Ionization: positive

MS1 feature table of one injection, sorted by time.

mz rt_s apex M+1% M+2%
159.970 23 1.2e1 - -
101.055 23 4.4e0 - -
144.983 23 3.0e0 - -
143.965 24 2.8e1 - -
142.964 24 1.6e1 - -
118.941 24 1.3e1 - -
115.959 25 4.1e0 - -
101.966 25 3.0e0 - -
100.934 26 8.1e0 - -
105.971 26 3.0e0 - -
137.063 29 3.0e0 - -
101.952 29 2.0e0 - -
128.958 30 4.3e1 - -
158.963 30 6.2e1 - -
130.973 30 3.3e1 - -
145.938 30 2.6e1 - -
262.862 30 5.1e0 - -
186.960 31 2.4e1 - -
156.974 31 6.1e0 - -
114.079 33 1.6e1 - -
111.031 33 1.1e1 - -
163.100 33 7.1e0 - -
113.966 33 4.5e1 - -
128.956 34 4.3e1 - -
117.942 35 2.5e1 - -
147.071 35 5.1e0 - -
107.954 36 1.3e1 - -
129.042 36 4.1e0 - -
131.940 37 5.1e0 - -
158.971 38 6.3e1 - -
195.909 38 7.1e0 - -
130.970 39 3.6e1 - -
126.969 39 8.1e0 - -
159.973 40 7.1e0 - -
129.039 42 1.0e2 - -
269.953 42 9.6e1 - -
611.902 42 8.8e1 - -
452.907 42 8.6e1 - -
100.027 42 7.6e1 - -
123.044 42 5.8e1 - -
586.902 42 3.8e1 - -
110.266 42 2.7e1 - -
156.021 42 2.3e1 - -
299.906 43 1.0e2 - -
450.902 43 9.9e1 - -
296.950 43 8.9e1 - -
497.920 43 6.2e1 - -
752.874 43 4.4e1 - -
115.993 43 3.7e1 - -
231.933 43 9.4e1 - -
214.921 43 6.7e1 - -
102.025 43 1.2e1 - -
112.970 44 5.7e1 - -
157.036 44 1.9e1 - -
558.858 44 1.8e1 - -
376.812 47 7.1e1 - -
1572.293 47 5.2e1 - -
131.057 50 6.8e1 - -
554.869 50 5.0e1 - -
185.042 51 9.0e1 - -
581.939 51 1.7e1 - -
113.004 53 2.6e1 - -
111.047 55 7.1e1 - -
712.704 56 6.3e1 80 -
526.150 56 6.0e1 - -
360.159 57 1.0e2 - -
109.032 57 6.9e1 - -
115.041 57 3.6e1 - -
696.234 57 8.2e1 - -
542.135 57 4.4e1 - -
576.111 58 1.0e2 - -
133.066 58 4.5e1 - -
558.098 58 6.4e1 - -
354.109 58 4.6e1 - -
805.201 59 6.9e1 - -
775.151 59 2.8e1 - -
517.013 59 9.7e1 - -
821.153 59 1.6e1 - -
461.201 59 1.5e1 - -
494.009 60 2.5e1 - -
275.999 61 6.4e1 - -
495.030 61 6.2e1 - -
495.013 61 6.5e1 - -
116.036 61 9.1e0 - -
157.019 62 4.2e1 - -
307.024 62 1.6e1 - -
294.006 63 9.1e0 - -
229.973 64 2.9e1 - -
279.051 64 1.7e1 - -
434.047 64 4.1e0 - -
673.169 65 1.0e1 - -
674.043 66 5.1e0 - -
185.013 67 6.8e1 - -
205.950 67 2.8e1 - -
175.121 67 1.3e1 - -
495.002 67 2.7e1 - -
383.093 68 4.8e1 - -
138.070 68 9.3e0 - -
175.040 69 7.1e0 - -
147.082 70 4.0e1 - -
102.054 70 1.2e1 - -
213.015 70 5.8e0 - -
141.022 71 6.0e1 - -
130.970 71 1.3e1 - -
407.980 71 7.0e0 - -
362.997 71 2.8e1 - -
338.103 71 1.6e1 - -
332.983 71 8.1e0 - -
114.969 71 7.1e0 - -
113.968 72 3.0e1 - -
111.030 72 1.2e1 - -
280.992 72 5.1e0 - -
565.893 72 3.0e0 - -
157.016 72 2.4e1 - -
143.039 72 1.6e1 - -
159.983 72 6.1e0 - -
322.099 73 2.6e1 - -
115.049 73 2.2e1 - -
277.107 74 3.3e1 - -
141.964 74 4.4e1 - -
158.970 75 2.4e1 - -
233.994 76 9.5e0 - -
118.089 77 9.6e1 - -
107.948 77 4.4e0 - -
118.947 77 1.1e1 - -
383.078 78 1.9e1 - -
136.065 79 3.8e1 - -
189.051 79 1.8e1 - -
148.063 79 2.9e1 - -
113.028 80 2.1e1 - -
186.013 80 1.7e1 - -
127.046 81 1.8e1 - -
233.988 81 1.3e1 - -
111.027 81 1.3e1 - -
148.068 82 2.4e1 - -
189.036 84 1.3e1 - -
129.047 84 5.1e0 - -
127.036 85 1.2e1 - -
104.057 85 5.2e1 - -
317.955 85 5.1e0 - -
308.094 86 4.7e1 - -
143.967 86 1.2e1 - -
308.101 87 5.3e1 - -
158.962 88 2.2e1 - -
148.063 88 2.2e1 - -
227.018 88 8.1e1 - -
125.028 88 7.0e1 - -
113.024 88 6.6e1 - -
141.014 88 3.6e1 - -
222.065 89 9.8e1 - -
449.982 89 8.0e1 - -
544.140 89 6.9e1 - -
143.041 89 6.9e1 - -
675.160 89 1.2e1 - -
261.088 89 4.7e0 - -
130.049 89 7.5e1 - -
643.184 89 2.8e1 - -
514.118 89 1.4e1 - -
111.012 90 8.6e1 - -
322.587 90 2.0e1 - -
323.086 90 1.4e1 - -
140.004 90 1.2e1 - -
166.073 90 6.1e0 - -
141.961 92 5.4e1 - -
360.178 92 1.5e1 - -
107.958 92 4.1e0 - -
112.960 93 8.1e0 - -
141.027 93 7.1e0 - -
149.945 93 6.4e0 - -
256.138 94 3.0e1 - -
104.109 94 2.3e1 - -
114.070 94 1.9e1 - -
335.965 94 1.3e1 - -
130.054 95 9.3e1 - -
130.973 95 2.6e1 - -
149.049 95 8.1e0 - -
113.966 95 3.7e1 - -
151.051 95 3.0e0 - -
130.969 96 3.0e1 - -
102.095 96 7.7e0 - -
114.076 97 1.2e1 - -
233.992 97 8.1e0 - -
140.960 98 4.1e0 - -
104.106 98 1.5e1 - -
120.075 98 7.8e0 - -
143.033 98 7.7e0 - -
117.942 100 1.5e1 - -
337.124 100 1.0e1 - -
111.979 100 5.1e0 - -
157.027 100 8.7e0 - -
101.017 100 4.1e0 - -
123.040 101 6.1e0 - -
163.945 101 8.1e0 - -
102.091 101 6.1e0 - -
106.049 101 4.1e0 - -
171.994 101 4.1e0 - -
265.871 101 2.0e0 - -
130.966 102 2.2e1 - -
142.965 102 7.1e0 - -
147.080 103 1.1e1 - -
645.197 103 8.1e0 - -
130.055 104 6.1e1 - -
643.164 104 5.1e1 - -
128.954 104 3.3e1 - -
115.035 104 4.6e0 - -
145.048 104 2.3e0 - -
190.078 104 1.7e1 - -
117.933 104 1.2e1 - -
158.967 105 5.8e1 - -
224.074 105 4.1e0 - -
130.052 105 6.8e1 - -
141.965 105 6.5e1 - -
158.002 106 5.1e0 - -
102.098 107 5.1e0 - -
143.036 108 4.1e0 - -
644.179 108 8.1e0 - -
158.970 109 4.6e1 - -
135.950 109 5.3e0 - -
261.108 109 6.1e0 - -
278.569 109 6.1e0 - -
337.103 110 1.6e1 - -
102.090 110 9.4e0 - -
110.009 111 7.1e0 - -
186.955 111 1.2e1 - -
229.160 112 6.4e1 - -
307.590 112 8.8e1 - -
147.050 112 7.0e1 - -
166.069 112 5.0e1 - -
137.076 112 1.7e1 - -
539.125 112 1.3e1 - -
361.000 112 1.1e1 - -
355.083 113 8.7e1 - -
113.968 113 4.6e1 - -
119.050 113 2.9e1 - -
154.965 113 3.0e0 - -
114.073 114 1.5e1 - -
287.976 114 7.1e0 - -
175.101 114 1.1e1 - -
141.962 115 5.2e1 - -
143.951 115 1.1e1 - -
114.967 116 1.0e1 - -
102.092 116 9.0e0 - -
111.032 117 1.0e1 - -
139.009 117 5.1e0 - -
182.972 118 9.1e0 - -
322.103 118 1.9e1 - -
156.982 119 5.1e0 - -
111.014 120 5.2e0 - -
182.094 120 5.1e0 - -
141.960 120 5.6e1 - -
128.952 120 3.8e1 - -
154.996 120 7.4e0 - -
112.956 121 9.1e0 - -
127.045 122 8.3e0 - -
152.062 122 8.8e1 - -
114.076 122 1.5e1 - -
115.965 122 7.1e0 - -
129.952 122 4.1e0 - -
147.048 123 9.9e0 - -
186.123 123 4.1e0 - -
186.074 124 6.1e0 - -
137.959 124 2.1e0 - -
169.978 125 4.1e0 - -
114.977 125 1.4e1 - -
182.969 125 7.1e0 - -
267.048 125 2.0e0 - -
114.969 126 1.1e1 - -
464.216 126 3.0e0 - -
107.070 127 5.1e0 - -
130.968 128 3.4e1 - -
119.055 128 6.1e0 - -
193.956 128 5.1e0 - -
141.962 128 5.3e1 - -
115.972 129 7.1e0 - -
171.999 129 6.1e0 - -
102.105 129 5.1e0 - -
125.963 129 2.0e0 - -
126.974 130 4.1e0 - -
162.062 131 4.1e0 - -
113.967 132 4.9e1 - -
149.022 132 5.1e0 - -
202.953 132 5.1e0 - -
157.139 132 2.0e0 - -
141.965 134 5.4e1 - -
137.057 134 4.8e0 - -
101.020 135 3.0e0 - -
203.144 135 4.5e1 - -
126.955 135 5.1e0 - -
232.970 136 3.0e0 - -
112.960 137 1.0e1 - -
483.205 137 4.1e0 - -
102.942 137 2.0e0 - -
114.078 138 1.2e1 - -
239.103 139 2.0e0 - -
127.040 140 4.1e0 - -
171.135 140 2.0e0 - -
100.516 140 4.1e0 - -
130.972 141 5.3e1 - -
115.967 141 9.1e0 - -
179.053 141 7.1e0 - -
177.043 141 2.0e0 - -
141.966 142 4.5e1 - -
158.963 142 6.8e1 - -
271.076 143 2.7e1 - -
350.112 144 1.3e1 - -
149.045 144 6.9e0 - -
101.963 144 3.0e0 - -
115.972 145 1.1e1 - -
366.155 145 4.1e0 - -
154.959 145 4.1e0 - -
121.097 145 2.1e1 - -
115.962 145 8.1e0 - -
113.965 146 5.4e1 - -
154.979 146 5.9e0 - -
281.120 147 1.4e1 - -
113.062 147 2.0e0 - -
100.032 147 3.0e0 - -
138.052 148 1.4e1 - -
447.235 148 3.0e0 - -
304.176 148 5.1e0 - -
149.941 148 4.1e0 - -
118.092 148 3.0e0 - -
130.971 149 4.1e1 - -
102.090 149 9.1e0 - -
180.065 149 3.0e0 - -
135.931 150 2.0e0 - -
171.985 151 7.1e0 - -
110.072 151 4.1e0 - -
427.149 151 3.0e0 - -
184.992 151 9.1e0 - -
117.933 151 6.8e0 - -
143.977 151 5.1e0 - -
130.970 152 4.4e1 - -
115.964 152 1.0e1 - -
130.064 152 4.1e0 - -
155.974 152 4.1e0 - -
114.071 153 1.1e1 - -
153.947 153 3.0e0 - -
151.950 153 3.0e0 - -
203.031 154 3.0e0 - -
141.963 154 3.8e1 - -
193.930 154 5.1e0 - -
333.232 155 9.1e0 - -
126.961 155 4.1e0 - -
130.050 155 6.1e0 - -
194.129 156 3.0e0 - -
434.164 156 8.4e1 - -
432.230 156 4.1e0 - -
110.015 157 1.0e1 - -
111.983 157 1.2e1 - -
127.045 157 3.0e0 - -
111.024 158 2.4e1 - -
149.951 158 1.0e1 - -
484.014 159 2.0e0 - -
102.094 160 7.1e0 - -
195.129 160 2.0e1 - -
126.952 161 4.1e0 - -
130.968 161 4.2e1 - -
143.961 162 1.2e1 - -
169.992 162 8.1e0 - -
113.967 162 5.4e1 - -
159.975 162 9.1e0 - -
140.062 162 3.0e0 - -
103.964 162 2.0e0 - -
182.997 163 6.1e0 - -
239.045 163 2.0e0 - -
130.972 163 4.4e1 - -
308.100 163 4.1e1 - -
186.959 163 2.6e1 - -
114.075 163 1.3e1 - -
502.197 164 2.0e0 - -
251.078 164 1.2e1 - -
360.061 165 2.0e0 - -
104.112 165 3.0e0 - -
490.211 166 3.0e0 - -
470.229 166 2.0e0 - -
643.203 166 2.0e0 - -
139.025 167 1.0e1 - -
112.013 167 1.0e1 - -
171.993 168 7.6e0 - -
139.956 168 3.0e0 - -
111.022 169 2.9e1 - -
130.972 169 5.3e1 - -
114.068 170 1.4e1 - -
101.050 170 6.1e0 - -
221.083 170 2.0e0 - -
188.124 170 2.0e0 - -
437.879 171 2.0e0 - -
102.079 171 2.9e0 - -
115.964 173 8.1e0 - -
367.135 173 2.0e0 - -
231.171 173 1.9e1 - -
102.015 174 4.1e0 - -
258.875 175 7.1e0 - -
107.069 175 6.1e0 - -
128.955 175 4.4e1 - -
159.966 175 8.3e0 - -
233.051 175 4.1e0 - -
158.970 176 8.0e1 - -
157.033 176 8.1e0 - -
